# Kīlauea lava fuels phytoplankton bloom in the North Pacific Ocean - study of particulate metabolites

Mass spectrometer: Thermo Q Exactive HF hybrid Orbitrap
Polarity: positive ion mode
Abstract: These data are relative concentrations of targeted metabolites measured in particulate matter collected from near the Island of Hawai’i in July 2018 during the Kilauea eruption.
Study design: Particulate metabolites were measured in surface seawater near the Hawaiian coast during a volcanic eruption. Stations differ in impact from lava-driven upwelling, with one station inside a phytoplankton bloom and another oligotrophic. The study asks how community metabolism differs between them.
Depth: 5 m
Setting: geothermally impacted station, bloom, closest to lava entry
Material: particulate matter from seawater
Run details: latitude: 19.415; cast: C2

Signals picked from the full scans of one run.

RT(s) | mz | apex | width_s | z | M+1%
41 | 763.5135 | 4.3e5 | 1 | - | -
41 | 398.7335 | 4.3e5 | 1 | - | -
41 | 396.7365 | 3.9e5 | 2 | - | -
41 | 175.9131 | 3.9e5 | 1 | - | -
41 | 306.7614 | 3.7e5 | 2 | - | -
41 | 289.8333 | 3.7e5 | 2 | - | -
41 | 714.4711 | 3.4e5 | 1 | - | -
41 | 796.4199 | 9.0e5 | 1 | - | -
41 | 730.5188 | 9.0e5 | 1 | - | -
41 | 710.5217 | 8.4e5 | 2 | - | -
41 | 712.5185 | 7.8e5 | 1 | - | -
41 | 554.6025 | 7.4e5 | 1 | - | -
41 | 828.4353 | 7.1e5 | 1 | - | -
41 | 678.5512 | 7.1e5 | 2 | - | -
41 | 626.5387 | 7.0e5 | 1 | - | -
41 | 826.4391 | 7.0e5 | 1 | - | -
41 | 320.7705 | 6.9e5 | 1 | - | -
41 | 598.5984 | 6.7e5 | 1 | - | -
41 | 532.6075 | 6.7e5 | 1 | - | -
41 | 358.7290 | 6.2e5 | 1 | - | -
41 | 650.5660 | 6.2e5 | 2 | - | -
41 | 502.6332 | 5.9e5 | 1 | - | -
41 | 830.4328 | 5.7e5 | 1 | - | -
41 | 393.7156 | 5.6e5 | 2 | - | -
41 | 416.6879 | 5.6e5 | 1 | - | -
41 | 474.6475 | 5.3e5 | 1 | - | -
41 | 510.6212 | 5.2e5 | 1 | - | -
41 | 202.8562 | 5.1e5 | 2 | - | -
41 | 112.0066 | 5.1e5 | 10 | - | -
41 | 568.5803 | 5.0e5 | 1 | - | -
41 | 98.9203 | 4.9e5 | 2 | - | -
41 | 360.7265 | 4.9e5 | 1 | - | -
41 | 714.5155 | 4.9e5 | 2 | - | -
41 | 740.4572 | 4.8e5 | 1 | - | -
41 | 418.6850 | 4.8e5 | 1 | - | -
41 | 436.7043 | 4.0e5 | 2 | - | -
42 | 790.4746 | 9.0e5 | 1 | - | -
42 | 474.6926 | 8.3e5 | 2 | - | -
42 | 318.7919 | 8.2e5 | 3 | - | -
42 | 620.5927 | 7.4e5 | 2 | - | -
42 | 562.6342 | 7.4e5 | 2 | - | -
42 | 574.6149 | 7.2e5 | 1 | - | -
42 | 504.6755 | 7.0e5 | 2 | - | -
42 | 516.6563 | 7.0e5 | 2 | - | -
42 | 183.9449 | 6.8e5 | 5 | - | -
42 | 612.6046 | 6.6e5 | 2 | - | -
42 | 532.6515 | 6.5e5 | 2 | - | -
42 | 200.8770 | 6.3e5 | 4 | - | -
42 | 794.4673 | 6.0e5 | 2 | - | -
42 | 454.7027 | 5.8e5 | 1 | - | -
42 | 300.7706 | 5.7e5 | 2 | - | -
42 | 552.6211 | 5.7e5 | 2 | - | -
42 | 306.8079 | 5.6e5 | 3 | - | -
42 | 446.7167 | 5.3e5 | 2 | - | -
42 | 175.1190 | 5.3e5 | 2 | - | -
42 | 241.9996 | 5.3e5 | 3 | - | -
42 | 540.6399 | 5.1e5 | 3 | - | -
42 | 494.6620 | 5.0e5 | 3 | - | -
42 | 202.8740 | 4.9e5 | 4 | - | -
42 | 788.4768 | 4.7e5 | 2 | - | -
42 | 225.9259 | 4.4e5 | 5 | - | -
42 | 169.9645 | 4.0e5 | 4 | - | -
42 | 406.7655 | 3.6e5 | 6 | - | -
42 | 185.9779 | 3.2e5 | 2 | - | -
42 | 742.5448 | 9.2e5 | 2 | - | -
42 | 604.6331 | 9.2e5 | 2 | - | -
42 | 602.6361 | 8.7e5 | 2 | - | -
42 | 150.9324 | 8.6e5 | 2 | - | -
42 | 744.5415 | 8.3e5 | 1 | - | -
42 | 682.5892 | 8.2e5 | 2 | - | -
42 | 800.5030 | 8.1e5 | 2 | - | -
42 | 740.5477 | 7.9e5 | 1 | - | -
42 | 514.6593 | 7.9e5 | 2 | - | -
42 | 484.7215 | 7.9e5 | 2 | - | -
42 | 686.5830 | 7.8e5 | 2 | - | -
42 | 342.7793 | 7.7e5 | 2 | - | -
42 | 328.8205 | 7.7e5 | 3 | - | -
42 | 268.8644 | 7.6e5 | 2 | - | -
42 | 167.9674 | 7.5e5 | 6 | - | -
42 | 606.6302 | 7.4e5 | 2 | - | -
42 | 622.6336 | 7.0e5 | 1 | - | -
42 | 524.6876 | 6.7e5 | 1 | - | -
42 | 660.5949 | 6.0e5 | 2 | - | -
42 | 802.4995 | 6.0e5 | 2 | - | -
42 | 526.6853 | 5.7e5 | 1 | - | -
42 | 444.7370 | 5.5e5 | 2 | - | -
42 | 720.5504 | 5.4e5 | 2 | - | -
42 | 260.8327 | 5.1e5 | 2 | - | -
42 | 572.6174 | 5.0e5 | 1 | - | -
42 | 542.6803 | 4.6e5 | 2 | - | -
42 | 329.9236 | 4.5e5 | 2 | - | -
42 | 798.5060 | 4.2e5 | 2 | - | -
42 | 722.5475 | 4.1e5 | 2 | - | -
42 | 746.5383 | 4.1e5 | 1 | - | -
42 | 285.8817 | 3.6e5 | 3 | - | -
42 | 227.9230 | 3.1e5 | 3 | - | -
42 | 271.9649 | 9.2e5 | 3 | - | -
42 | 752.5735 | 9.0e5 | 1 | - | -
42 | 694.6149 | 8.9e5 | 2 | - | -
42 | 556.7033 | 8.5e5 | 2 | - | -
